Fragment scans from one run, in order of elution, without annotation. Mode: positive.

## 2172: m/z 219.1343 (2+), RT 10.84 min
m/z,интенсивность
56.0504,5
58.9354,1
67.0551,2
70.6957,1
73.3500,1
76.5750,2
76.5931,1
76.6197,1
76.6248,1
76.6819,1
77.8952,1
77.9417,1
80.0130,2
83.6982,1
83.7441,1
83.7496,1
84.0815,100
86.3620,1
87.6274,1
87.6822,1
87.6878,2
90.0556,2
91.8461,1
91.8864,1
96.2241,1
96.4529,1
101.1079,1
129.1025,67
130.0865,16
138.5617,1
147.1130,26
156.1024,8
178.0584,7
201.1234,10
202.1080,5
219.1341,73

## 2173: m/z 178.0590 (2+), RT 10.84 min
m/z,интенсивность
64.3016,1
70.6939,1
73.5344,1
74.0240,1
76.9985,1
77.9386,1
83.6561,1
83.8818,1
84.0744,1
86.0608,2
86.3619,1
88.0222,1
91.9057,1
91.9616,1
96.0452,1
107.8800,1
114.0555,4
121.7837,1
127.0953,1
132.0655,13
133.0374,11
152.6047,1
160.0609,2
178.0589,100
184.4778,1

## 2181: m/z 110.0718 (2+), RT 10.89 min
m/z,интенсивность
56.0504,10
77.8230,1
81.0455,4
82.0534,3
83.0611,47
93.0454,31
110.0718,100

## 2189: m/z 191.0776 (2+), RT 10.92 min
m/z,интенсивность
59.0613,7
62.0609,3
76.7141,1
80.2128,1
83.8776,1
84.0451,1
85.0404,44
88.0399,5
102.0666,8
105.0664,5
131.0454,100
146.0564,1
148.0718,3
174.0512,13
174.0759,2

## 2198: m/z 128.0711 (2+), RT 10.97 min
m/z,интенсивность
55.0552,8
74.1410,1
77.3770,1
77.4040,1
77.4089,1
77.4221,1
77.4325,1
77.4375,1
77.9397,1
80.8755,1
80.9007,1
82.0659,100
84.5396,1
84.5928,1
84.5984,1
84.6187,1
84.6382,1
86.3596,1
88.6196,1
92.8898,1
102.4114,1
107.8741,1
128.0709,33

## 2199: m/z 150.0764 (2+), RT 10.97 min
m/z,интенсивность
54.1261,1
56.0503,5
57.0345,2
58.0660,9
60.0453,100
68.0503,10
70.0658,3
74.0244,83
74.2633,1
74.2711,2
74.4279,2
74.6384,2
77.3787,1
77.8938,1
77.9428,3
78.3305,2
84.8158,2
86.0608,38
86.3619,2
88.0764,28
88.7084,2
94.0658,5
97.5659,2
104.0711,72
105.0007,2
106.9921,1
107.8833,2
114.0554,6
118.8460,2
122.0606,12
131.2347,2
132.0656,36
133.0318,8
150.0762,83
153.0649,2
153.0790,2

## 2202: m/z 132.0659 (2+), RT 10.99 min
m/z,интенсивность
58.0661,2
68.0503,24
86.0608,61
86.0972,6
87.0560,3
90.0557,100
114.0555,2
114.0666,2
115.0505,2
132.0659,37

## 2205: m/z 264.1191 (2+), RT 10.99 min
m/z,интенсивность
72.0451,1
73.0291,1
85.0291,1
87.0560,1
90.0557,17
132.0770,60
264.1194,100

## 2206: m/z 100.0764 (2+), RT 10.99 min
m/z,интенсивность
50.6477,2
54.1275,3
55.0551,20
56.0505,9
57.0346,4
58.9385,3
64.4171,2
65.5472,2
67.0425,3
71.0620,3
72.0816,18
77.2562,3
77.2816,3
77.5151,3
77.9017,3
77.9456,4
80.7515,2
82.0658,60
83.0499,94
83.0867,4
84.1683,2
84.4603,2
86.3643,3
96.2313,3
100.0762,100
102.1024,2
107.8817,4

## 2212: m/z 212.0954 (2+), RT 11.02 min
m/z,интенсивность
58.0660,5
59.0501,1
72.0816,4
88.0763,1
90.0919,3
123.0113,3
168.0697,1
212.0953,100

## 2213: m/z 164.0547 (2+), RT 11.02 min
m/z,интенсивность
55.0552,14
57.0344,10
67.0424,2
72.0815,2
73.0656,12
74.0245,58
75.0448,4
82.0659,69
83.0499,45
84.4281,1
100.0763,100
101.0602,42
118.0866,68
128.0708,34
129.0548,1
146.0813,37

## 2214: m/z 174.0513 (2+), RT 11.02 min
m/z,интенсивность
57.0455,1
58.0295,1
59.0612,13
70.0661,3
85.0403,100
102.0668,4
103.0501,1
114.0556,5
131.0453,76
152.8361,1

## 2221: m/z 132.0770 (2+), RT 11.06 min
m/z,интенсивность
68.0503,7
86.0608,17
86.0971,3
87.0560,4
90.0556,100
114.0667,3
132.0769,94

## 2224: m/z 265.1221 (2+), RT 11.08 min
m/z,интенсивность
87.0559,1
90.0556,12
91.0588,5
132.0770,33
133.0812,23
265.1222,100

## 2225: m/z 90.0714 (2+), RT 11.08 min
m/z,интенсивность
54.1251,80
60.4543,58
70.9406,63
70.9812,72
73.9226,61
75.2369,57
77.1980,62
77.2130,82
77.2178,100
77.2229,86
77.2932,62
77.8246,62
77.8363,68
80.6338,65
80.6914,80
80.7269,67
80.7844,55
80.8270,62
84.1626,60
84.3992,74
88.3394,61
88.3689,68
88.4292,73
88.4408,78
102.0791,64
107.8773,59

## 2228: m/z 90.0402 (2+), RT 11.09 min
m/z,интенсивность
72.0817,100

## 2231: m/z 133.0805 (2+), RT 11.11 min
m/z,интенсивность
50.6554,1
54.1278,2
56.0927,1
62.6926,1
66.5669,2
69.0539,2
70.6978,2
73.6908,2
77.0715,2
77.1528,2
80.4378,2
80.5752,2
80.6205,2
84.2677,2
86.0610,2
86.3640,2
87.0644,9
87.1008,2
88.0592,5
88.2261,2
88.2433,2
88.5389,2
90.0557,43
91.0589,85
107.8802,3
133.0812,100

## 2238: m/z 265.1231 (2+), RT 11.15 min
m/z,интенсивность
73.0291,1
90.0556,11
91.0589,4
132.0770,29
133.0811,21
265.1223,100

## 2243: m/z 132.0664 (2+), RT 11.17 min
m/z,интенсивность
68.0504,2
86.0609,5
86.0972,2
87.0561,4
90.0556,100
114.0668,2
115.0507,1

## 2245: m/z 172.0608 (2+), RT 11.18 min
m/z,интенсивность
55.0188,8
55.0552,1
73.0293,3
80.0505,1
83.8974,1
84.0452,5
85.0404,4
98.0606,13
100.0402,1
101.0240,6
121.7818,1
126.0553,100
130.0498,7
131.0454,5
144.0660,4
172.0606,14

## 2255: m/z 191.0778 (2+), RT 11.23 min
m/z,интенсивность
55.0187,2
58.9356,2
59.0613,6
73.0294,3
80.0875,2
84.0451,11
85.0404,49
85.0480,12
86.3624,2
87.8790,2
88.0401,6
90.0556,11
91.0590,8
92.1035,2
96.2229,2
101.0234,10
102.0273,9
102.0555,2
102.0668,6
103.0588,2
105.0667,5
126.0553,3
127.0589,29
130.0495,9
131.0448,100
131.0541,16
131.0704,2
145.0693,6
148.0604,2
148.0720,2
149.0644,5
154.5102,2
155.0552,2
173.0645,19
174.0511,16
191.0763,2

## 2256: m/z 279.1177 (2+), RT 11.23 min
m/z,интенсивность
55.0189,3
73.0292,2
74.1187,2
74.1230,2
77.2473,1
77.2922,2
77.3453,1
77.3555,1
77.3781,2
77.9438,1
80.8577,2
84.0451,18
86.3667,2
88.4484,2
88.6758,1
90.0557,43
97.6212,1
98.0605,2
101.0241,9
102.0555,2
107.8827,2
121.7853,2
126.0553,16
130.0501,26
133.6269,1
144.0655,9
148.0606,3
149.0238,10
152.3461,2
155.9635,2
172.0606,64
190.0712,100
223.0751,2
234.8462,1
300.3209,8
300.3624,4

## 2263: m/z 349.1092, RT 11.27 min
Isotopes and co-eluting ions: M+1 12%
m/z,интенсивность
153.0246,1
203.0531,9
300.3264,3
300.3681,1
349.1108,100

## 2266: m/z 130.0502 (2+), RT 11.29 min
m/z,интенсивность
56.0504,5
83.0611,2
84.0451,100
84.0814,7
130.0501,25

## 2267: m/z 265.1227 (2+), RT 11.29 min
m/z,интенсивность
73.0291,1
77.9402,1
85.0292,1
87.0561,1
90.0557,13
91.0590,6
121.7844,1
132.0770,31
133.0811,23
265.1223,100

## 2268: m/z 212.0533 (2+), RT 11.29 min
m/z,интенсивность
58.0661,58
59.0501,12
70.0661,5
72.0816,53
88.0763,18
90.0921,31
123.0114,33
141.0153,6
168.0690,11
212.0536,100

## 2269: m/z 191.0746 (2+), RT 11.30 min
m/z,интенсивность
56.0504,2
57.0536,2
59.0612,2
76.5742,2
76.5973,2
80.2221,2
83.6907,2
83.7118,2
84.0451,42
85.0405,27
85.0485,51
87.6495,2
87.6554,2
87.6721,2
87.6780,2
88.0402,2
90.0557,9
91.0590,2
101.0241,3
102.0273,9
102.0557,10
102.0665,2
103.0587,12
107.8790,2
126.0552,5
127.0588,24
130.0500,44
131.0451,40
131.0537,100
145.0695,9
148.0604,9
149.0644,24
159.0744,2
173.0639,18
174.0511,6
191.0747,5

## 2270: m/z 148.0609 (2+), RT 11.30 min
m/z,интенсивность
56.0503,4
70.0296,6
74.0067,58
74.1379,2
74.1643,2
77.2603,2
77.3665,2
77.4079,3
77.4271,3
80.7320,2
80.7592,2
84.0450,63
84.5561,2
84.5640,3
84.5897,2
84.5960,2
84.6066,2
84.6152,2
85.0481,3
86.3676,3
88.0400,100
88.5564,2
92.7033,2
92.8272,2
96.2307,2
102.0013,11
102.0554,23
107.8857,3
117.7012,2
120.0118,36
121.7936,2
130.0503,23
131.0540,4
148.0605,20
152.2282,3
152.2410,2

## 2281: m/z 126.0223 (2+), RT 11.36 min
m/z,интенсивность
77.1416,1
77.9424,1
80.6095,1
84.0451,1
88.2799,1
108.0119,41
108.9958,2
126.0223,100

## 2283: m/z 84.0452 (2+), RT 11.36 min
m/z,интенсивность
54.1273,1
56.0504,39
58.9358,2
59.6617,1
70.2175,2
70.6954,2
73.3391,2
75.0161,2
84.0452,100
86.3601,2
86.3652,2
91.8658,2

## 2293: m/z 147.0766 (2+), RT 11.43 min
m/z,интенсивность
56.0503,7
77.9464,1
84.0452,100
85.0296,1
101.0717,7
102.0555,4
123.9650,1
130.0502,87
147.0765,10

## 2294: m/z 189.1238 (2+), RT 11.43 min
m/z,интенсивность
56.0504,3
67.0552,3
72.0816,1
84.0815,100
85.0657,3
101.1078,3
126.0916,8
129.1025,63
130.0865,17
147.1129,14
153.1026,5
154.0868,1
171.1126,6
172.0970,8
189.1236,57

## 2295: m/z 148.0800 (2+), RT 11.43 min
m/z,интенсивность
56.0504,8
71.2324,1
71.2575,1
71.2744,1
74.0066,11
74.3795,1
77.6062,1
77.6107,1
77.6490,1
77.6850,1
77.7055,1
77.9425,1
84.0451,100
84.7991,1
85.0484,25
88.0400,17
102.0013,2
102.0555,29
120.0117,8
130.0501,31
131.0537,30
148.0804,4
152.8346,2

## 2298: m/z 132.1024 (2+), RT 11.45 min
m/z,интенсивность
58.0296,1
58.0658,1
58.9365,1
60.0452,2
68.0501,6
69.0708,8
72.0453,20
74.0359,1
74.1119,1
77.2887,1
77.3543,2
77.9464,1
80.7610,2
80.7949,1
80.8311,1
80.8472,1
80.9542,1
84.0448,3
84.4725,1
84.5758,1
84.6172,1
85.0289,7
86.0607,23
86.0971,41
86.3648,2
88.4137,1
88.4463,1
88.6601,2
90.0556,100
92.8127,1
107.8805,2
114.0549,6
114.0662,2
114.0917,9
121.7920,1
132.1017,6

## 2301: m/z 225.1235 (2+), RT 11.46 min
m/z,интенсивность
56.0504,5
67.0551,4
84.0815,100
96.0450,27
130.0865,71
180.1019,3
225.1235,70

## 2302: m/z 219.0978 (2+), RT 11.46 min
m/z,интенсивность
56.0504,7
70.0298,1
71.0927,1
77.4030,1
80.8809,1
82.0659,3
84.0451,75
90.0556,100
110.0610,1
130.0502,38
152.2387,1
156.0657,32
173.0924,2
179.8590,1
201.0872,2
202.0711,34
219.0978,38

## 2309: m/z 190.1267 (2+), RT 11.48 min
m/z,интенсивность
56.0504,4
84.0451,51
84.0815,4
85.0849,5
102.0555,13
126.0553,2
129.1027,2
130.0501,100
130.1064,3
131.0899,1
144.0659,6
148.0606,22
172.0605,6
190.1269,4

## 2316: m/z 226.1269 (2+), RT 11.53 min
m/z,интенсивность
54.1244,1
56.0504,8
65.2662,1
67.0551,3
68.0584,1
70.9291,2
77.2477,2
77.3021,2
77.3101,1
77.3627,1
84.0815,88
84.4547,2
85.0291,3
85.0848,69
86.3632,2
88.6218,1
96.0450,29
97.0483,15
107.8811,2
130.0866,52
131.0902,50
152.8377,2
152.8568,1
184.4760,2
226.1270,100

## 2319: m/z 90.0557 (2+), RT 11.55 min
m/z,интенсивность
54.1272,6
64.4157,7
66.0231,5
68.6981,6
68.7381,8
68.7653,6
68.7933,6
68.8659,6
71.6326,8
71.6573,11
71.6728,9
71.6867,7
71.7497,9
71.7729,5
72.0816,32
74.7139,7
74.7362,6
74.8339,6
77.9429,11
77.9675,6
77.9932,8
78.0220,7
78.0473,6
78.1043,5
78.2018,6
85.3163,7
86.3631,8
90.0557,100
93.5541,6
96.2251,9
103.1375,7

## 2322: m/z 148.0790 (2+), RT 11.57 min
m/z,интенсивность
56.0504,7
84.0451,100
85.0292,2
85.0484,2
102.0555,31
130.0501,34
131.0536,2

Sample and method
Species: Homo sapiens
Instrument: Thermo Q Exactive HF hybrid Orbitrap
Time: infancy
Material: feces
Clinical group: peanut allergic
Sample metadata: allergic infant: Allergic infant; chromatography: HILIC; SeQuant ZIC-pHILIC (150 x 2.1 mm,5um)
Study: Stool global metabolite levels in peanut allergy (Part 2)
